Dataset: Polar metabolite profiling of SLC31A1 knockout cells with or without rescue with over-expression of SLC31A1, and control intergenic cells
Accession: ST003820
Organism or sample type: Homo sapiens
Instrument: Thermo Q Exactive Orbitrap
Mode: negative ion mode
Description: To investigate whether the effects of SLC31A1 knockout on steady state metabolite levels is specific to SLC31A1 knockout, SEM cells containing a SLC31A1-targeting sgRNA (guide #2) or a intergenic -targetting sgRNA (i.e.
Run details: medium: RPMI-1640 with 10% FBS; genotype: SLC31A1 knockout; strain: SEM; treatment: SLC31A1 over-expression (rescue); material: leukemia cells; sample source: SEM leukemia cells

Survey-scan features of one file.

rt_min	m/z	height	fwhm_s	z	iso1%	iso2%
8.56	323.059	5.4e5	8	-	-	-
8.56	185.969	5.2e5	11	-	-	-
8.56	243.030	5.1e5	11	-	-	-
8.56	279.082	4.1e5	6	-	-	-
8.59	307.066	1.6e6	10	-	-	-
8.59	349.039	1.3e6	6	-	-	-
8.59	163.017	1.1e6	10	-	-	-
8.59	329.073	1.1e6	11	-	-	-
8.59	279.078	8.7e5	5	-	-	-
8.59	112.999	6.2e5	29	-	-	-
8.59	220.983	5.9e5	8	-	-	-
8.59	371.029	3.5e5	13	-	-	-
8.61	341.018	2.8e6	11	-	-	-
8.61	203.037	2.6e6	8	-	-	-
8.61	262.062	2.5e6	5	1	24	32
8.61	247.027	1.6e6	6	-	-	-
8.61	248.046	1.3e6	5	-	-	-
8.61	299.062	1.2e6	7	-	-	-
8.61	423.077	1.0e6	10	-	-	-
8.61	325.058	8.9e5	7	-	-	-
8.61	76.763	7.8e5	6	-	-	-
8.61	322.047	7.6e5	8	-	-	-
8.61	293.069	6.9e5	6	-	-	-
8.61	422.080	6.1e5	5	-	-	-
8.61	357.031	5.6e5	5	-	-	-
8.61	309.916	4.6e5	8	-	-	-
8.61	91.740	4.1e5	13	-	-	-
8.61	323.008	3.5e5	5	-	-	-
8.63	233.047	4.0e6	6	-	-	-
8.63	295.048	3.7e6	6	-	-	-
8.63	327.057	2.1e6	8	-	-	-
8.63	450.074	4.5e5	6	-	-	-
8.64	383.027	4.1e6	5	1	16	-
8.64	169.025	2.5e6	10	-	-	-
8.64	291.053	1.4e6	6	-	-	-
8.64	294.052	1.2e6	6	-	-	-
8.64	163.031	1.1e6	6	-	-	-
8.64	413.038	1.0e6	6	-	-	-
8.64	232.051	1.0e6	5	-	-	-
8.64	451.071	9.1e5	6	-	-	-
8.64	365.053	8.6e5	7	-	-	-
8.64	307.024	8.6e5	7	-	-	-
8.64	369.013	7.5e5	10	-	-	-
8.64	272.022	7.0e5	5	-	-	-
8.64	262.038	6.9e5	3	-	-	-
8.64	307.191	5.6e5	6	-	-	-
8.64	292.888	4.7e5	5	-	-	-
8.64	403.037	3.8e5	3	-	-	-
8.64	367.069	3.7e5	5	-	-	-
8.64	364.057	3.4e5	3	-	-	-
8.64	342.978	3.3e5	10	-	-	-
8.66	323.043	3.1e6	8	-	-	-
8.66	261.042	8.1e5	8	-	-	-
8.66	381.011	7.7e5	8	-	-	-
8.66	353.090	6.8e5	6	-	-	-
8.66	461.004	5.7e5	5	-	-	-
8.66	290.033	5.1e5	6	-	-	-
8.66	394.009	4.8e5	10	-	-	-
8.66	294.886	4.7e5	6	-	-	-
8.66	323.079	4.1e6	6	1	7	-
8.66	134.865	3.1e6	29	-	-	-
8.66	411.022	3.0e6	6	1	12	-
8.66	161.026	2.1e6	17	-	-	-
8.66	382.031	1.8e6	5	-	-	-
8.66	275.022	1.8e6	6	-	-	-
8.66	410.026	1.7e6	5	-	-	-
8.66	184.986	1.0e6	6	-	-	-
8.66	350.078	1.0e6	8	-	-	-
8.66	323.882	9.8e5	7	-	-	-
8.66	326.881	9.4e5	7	-	-	-
8.66	169.834	9.0e5	6	-	-	-
8.66	134.988	8.8e5	6	-	-	-
8.66	364.070	8.4e5	6	1	38	-
8.66	336.073	7.2e5	8	-	-	-
8.66	293.032	7.0e5	9	-	-	-
8.66	277.944	6.7e5	17	-	-	-
8.66	325.095	6.6e5	5	-	-	-
8.66	296.885	6.1e5	6	-	-	-
8.66	194.997	5.8e5	14	-	-	-
8.66	333.045	5.7e5	5	-	-	-
8.66	335.061	5.5e5	6	-	-	-
8.66	380.015	5.2e5	5	-	-	-
8.66	282.014	4.9e5	6	-	-	-
8.66	352.025	4.3e5	8	-	-	-
8.66	241.008	4.3e5	6	-	-	-
8.66	276.017	4.3e5	5	-	-	-
8.66	248.054	4.3e5	5	-	-	-
8.66	427.053	4.2e5	5	-	-	-
8.66	373.070	3.9e5	8	-	-	-
8.66	378.085	3.9e5	8	-	-	-
8.66	320.092	3.9e5	6	-	-	-
8.66	350.054	3.9e5	3	-	-	-
8.66	489.000	3.7e5	5	-	-	-
8.66	269.003	3.6e5	8	-	-	-
8.66	334.992	3.3e5	3	-	-	-
8.66	321.027	3.2e5	3	-	-	-
8.68	315.985	1.6e6	7	-	-	-
8.68	333.063	1.1e6	6	-	-	-
8.68	361.058	1.1e6	6	-	-	-
8.68	262.057	9.1e5	8	-	-	-
